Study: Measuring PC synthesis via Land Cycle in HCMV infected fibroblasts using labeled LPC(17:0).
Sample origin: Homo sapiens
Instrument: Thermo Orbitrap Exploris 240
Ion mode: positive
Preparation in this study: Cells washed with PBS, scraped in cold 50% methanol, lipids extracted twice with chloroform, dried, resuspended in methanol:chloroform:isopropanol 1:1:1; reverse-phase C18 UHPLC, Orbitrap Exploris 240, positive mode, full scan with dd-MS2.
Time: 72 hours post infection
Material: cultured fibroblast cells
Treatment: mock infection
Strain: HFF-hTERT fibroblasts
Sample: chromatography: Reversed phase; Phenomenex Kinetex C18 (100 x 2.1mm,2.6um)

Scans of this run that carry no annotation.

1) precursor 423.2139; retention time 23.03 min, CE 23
- Tall (>30%): 423.214
- Medium (5-30%): 143.992, 328.957, 160.922, 353.715, 133.043, 69.001, 81.003

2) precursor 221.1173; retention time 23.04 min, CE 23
- Tall (>30%): 221.117, 90.977
- Medium (5-30%): 112.869, 106.060, 155.920, 49.989, 61.962, 146.162, 145.151

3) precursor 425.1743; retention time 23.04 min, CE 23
- Tall (>30%): 425.174, 356.849
- Medium (5-30%): 158.948, 56.011, 223.753, 55.002, 316.343, 190.904, 267.961, 86.060

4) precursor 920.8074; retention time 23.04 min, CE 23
- Tall (>30%): 376.860, 829.904, 219.939, 401.836

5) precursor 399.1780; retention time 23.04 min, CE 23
- Tall (>30%): 399.178
- Short (<5%): 294.144, 103.979, 178.842, 63.932, 240.984

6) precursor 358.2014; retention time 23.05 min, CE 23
- Tall (>30%): 184.119, 144.249, 270.540, 74.568, 65.586, 356.233, 114.210, 97.173

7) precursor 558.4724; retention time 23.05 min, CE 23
- Tall (>30%): 486.629, 263.119, 252.469, 78.781, 203.033, 74.777, 98.648, 158.801, 152.537, 76.518, 96.459

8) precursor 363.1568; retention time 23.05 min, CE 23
- Tall (>30%): 363.157, 233.054
- Medium (5-30%): 294.877, 81.980, 80.910, 261.911, 330.350, 168.079

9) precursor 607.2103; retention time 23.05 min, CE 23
- Tall (>30%): 551.330, 192.784, 88.978, 223.852, 237.971, 346.999

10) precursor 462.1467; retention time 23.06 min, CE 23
- Tall (>30%): 129.068, 180.783, 76.076, 246.880

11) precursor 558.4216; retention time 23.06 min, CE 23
- Tall (>30%): 390.685, 85.006, 99.876, 181.091, 201.163

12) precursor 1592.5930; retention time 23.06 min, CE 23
- Tall (>30%): 202.089, 1290.857, 1360.124, 204.854, 994.866, 162.388, 861.980, 1371.855

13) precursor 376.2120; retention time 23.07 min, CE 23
- Tall (>30%): 88.978, 202.066, 104.816, 65.378, 59.777, 352.870, 159.627, 178.300, 102.493

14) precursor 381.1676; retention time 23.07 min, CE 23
- Tall (>30%): 381.167
- Medium (5-30%): 318.005, 348.810, 189.067
- Short (<5%): 315.224

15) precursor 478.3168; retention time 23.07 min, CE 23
- Tall (>30%): 251.141, 323.704, 239.853, 93.100, 257.929, 252.861

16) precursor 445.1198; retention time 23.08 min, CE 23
- Tall (>30%): 359.029, 261.911, 304.308, 56.926, 432.034, 69.014, 383.656, 74.897

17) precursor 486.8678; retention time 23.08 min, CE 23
- Tall (>30%): 202.089, 202.066, 393.452, 51.949, 340.926, 342.327, 154.156, 404.865, 336.668

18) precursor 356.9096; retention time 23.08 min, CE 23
- Tall (>30%): 138.096, 204.246, 103.939, 73.068, 287.006, 111.030, 313.291

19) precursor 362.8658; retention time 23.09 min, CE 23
- Tall (>30%): 233.054, 294.878, 291.361, 176.052, 54.949, 260.871

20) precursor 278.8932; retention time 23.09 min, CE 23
- Tall (>30%): 210.514, 143.075, 54.671, 138.195, 100.143, 271.315, 109.770, 83.854

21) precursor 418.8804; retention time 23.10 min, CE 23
- Tall (>30%): 214.210, 75.079, 404.886, 83.019, 290.704, 56.038, 152.073, 105.956, 401.947, 57.055

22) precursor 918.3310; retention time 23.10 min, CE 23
- Tall (>30%): 325.113, 251.100, 216.109, 245.079, 663.378

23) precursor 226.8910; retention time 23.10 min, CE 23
- Tall (>30%): 226.891, 118.989, 77.104, 157.975, 96.120, 141.877, 113.915, 99.127, 143.985, 163.164

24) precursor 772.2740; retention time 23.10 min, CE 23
- Tall (>30%): 184.073, 613.594, 196.157, 92.004, 256.024

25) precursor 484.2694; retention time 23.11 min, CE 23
- Tall (>30%): 484.276, 263.109, 67.987, 219.271, 153.150

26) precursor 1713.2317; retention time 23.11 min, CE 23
- Tall (>30%): 284.656, 169.019, 683.209, 277.857, 590.042, 297.768, 883.361, 383.271, 236.939, 187.717, 1439.804, 262.945

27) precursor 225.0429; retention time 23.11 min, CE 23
- Tall (>30%): 225.043, 114.964, 168.067
- Medium (5-30%): 201.255, 133.007, 56.961, 74.018, 117.963, 181.827

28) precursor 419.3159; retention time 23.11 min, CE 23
- Tall (>30%): 62.023, 281.063, 59.896, 245.835

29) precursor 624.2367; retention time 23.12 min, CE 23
- Tall (>30%): 221.084, 295.105, 191.036, 136.023, 93.978, 70.039, 109.111, 79.012, 339.140

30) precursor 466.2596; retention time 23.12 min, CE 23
- Tall (>30%): 391.337, 61.593, 112.042, 138.524, 50.309, 69.452, 176.719, 53.993, 98.353, 215.594

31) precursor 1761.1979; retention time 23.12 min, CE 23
- Tall (>30%): 1104.676, 211.668, 268.395, 226.574, 1256.038, 502.055, 1316.765, 526.922, 325.262

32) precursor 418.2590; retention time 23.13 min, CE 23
- Tall (>30%): 377.240, 81.101, 157.197, 55.998

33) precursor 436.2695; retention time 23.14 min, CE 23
- Tall (>30%): 68.914, 304.148, 132.973, 310.273

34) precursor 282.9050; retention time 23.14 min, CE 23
- Tall (>30%): 207.118, 95.899, 52.933

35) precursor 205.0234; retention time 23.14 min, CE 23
- Tall (>30%): 205.023
- Medium (5-30%): 80.059, 48.910, 119.912, 180.045

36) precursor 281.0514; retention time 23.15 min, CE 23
- Tall (>30%): 281.052, 103.995, 149.922, 160.006, 276.843, 226.053, 85.923, 85.919

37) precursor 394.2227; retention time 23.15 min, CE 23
- Tall (>30%): 138.217, 57.182, 117.240, 60.209, 74.522, 89.016, 112.377, 84.523, 148.683

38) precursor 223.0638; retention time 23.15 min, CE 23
- Tall (>30%): 223.063
- Medium (5-30%): 210.779, 63.966, 83.112

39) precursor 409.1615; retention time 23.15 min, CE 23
- Tall (>30%): 318.792, 409.162, 336.804
- Medium (5-30%): 308.808, 363.790, 319.795, 122.149, 178.215, 67.023, 107.936, 68.096

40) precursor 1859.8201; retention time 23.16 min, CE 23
- Tall (>30%): 1247.140, 198.288, 1715.006, 1274.684, 1153.204, 501.207, 667.989, 198.663
